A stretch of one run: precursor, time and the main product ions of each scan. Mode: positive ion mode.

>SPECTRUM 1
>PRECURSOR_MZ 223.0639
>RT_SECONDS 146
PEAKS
84.9603 86; 90.9771 50; 91.0579 72; 102.9707 28; 120.9811 21; 149.0231 64; 153.0096 27; 155.9738 46; 162.9936 51; 172.9780 21
177.9562 40; 181.9025 22; 182.9023 191; 190.9886 478; 191.9896 73; 200.9724 76; 202.0382 26; 218.9834 999; 219.9845 193; 223.0629 22
END

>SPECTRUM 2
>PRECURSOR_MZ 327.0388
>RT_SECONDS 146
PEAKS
73.0475 45; 80.9484 24; 84.9602 55; 91.0579 311; 98.9846 999; 116.9949 32; 174.9922 34; 176.9376 37; 194.9486 20; 204.9330 88
214.9168 25; 222.9438 58; 232.9279 195; 232.9622 27; 234.9611 24; 250.9386 134; 268.9779 99; 269.9791 25; 270.9955 25; 285.0093 60
289.0042 26
END

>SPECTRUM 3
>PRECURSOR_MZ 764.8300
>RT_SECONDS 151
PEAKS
158.9639 112; 220.9343 343; 226.9512 151; 288.9214 999; 289.9246 41; 356.9084 21
END

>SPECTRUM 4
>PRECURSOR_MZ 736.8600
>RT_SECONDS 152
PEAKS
158.9639 388; 226.9511 999; 227.9541 36; 294.9384 37; 362.9255 142; 430.9134 45
END

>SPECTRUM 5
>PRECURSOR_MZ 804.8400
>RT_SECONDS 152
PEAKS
158.9639 321; 226.9512 999; 227.9545 38; 294.9385 55; 362.9257 247; 430.9132 113
END

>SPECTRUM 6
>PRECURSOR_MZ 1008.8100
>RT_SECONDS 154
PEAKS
158.9639 283; 226.9511 999; 227.9543 35; 294.9383 77; 362.9256 463; 363.9286 29; 430.9131 463; 431.9163 36; 498.9005 108; 566.8880 60
END

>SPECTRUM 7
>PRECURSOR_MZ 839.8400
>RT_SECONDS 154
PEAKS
158.9639 221; 226.9511 999; 227.9545 41; 294.9383 35; 362.9255 113; 430.9129 50
END

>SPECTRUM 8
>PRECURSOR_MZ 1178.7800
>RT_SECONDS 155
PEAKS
226.9511 999; 227.9543 35; 294.9384 74; 362.9256 450; 363.9290 27; 430.9131 508; 431.9167 35; 498.9007 184; 566.8881 183; 634.8755 112
702.8622 99; 770.8494 56; 838.8372 33
END

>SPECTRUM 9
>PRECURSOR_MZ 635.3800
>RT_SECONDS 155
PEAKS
90.9771 439; 158.9639 728; 159.9671 20; 226.9511 999; 227.9547 38; 362.9253 28
END

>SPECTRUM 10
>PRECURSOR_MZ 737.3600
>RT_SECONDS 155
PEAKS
158.9639 401; 226.9511 999; 227.9546 38; 294.9381 39; 362.9256 141; 430.9133 39
END

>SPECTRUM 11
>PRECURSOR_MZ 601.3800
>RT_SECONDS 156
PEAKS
90.9771 539; 158.9640 585; 226.9513 999; 227.9547 40; 362.9257 45
END

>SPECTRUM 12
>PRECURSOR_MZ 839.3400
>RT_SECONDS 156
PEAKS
158.9639 219; 226.9512 999; 227.9544 39; 294.9386 30; 362.9256 116; 430.9135 53
END

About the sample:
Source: Theonella swinhoei
Instrument: Q Exactive
Preparation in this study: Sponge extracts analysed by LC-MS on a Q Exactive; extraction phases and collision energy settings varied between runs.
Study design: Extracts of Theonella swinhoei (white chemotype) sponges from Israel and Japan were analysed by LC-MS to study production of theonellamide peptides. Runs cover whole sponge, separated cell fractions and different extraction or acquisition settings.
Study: Theonella swinhoei (white chemotype)
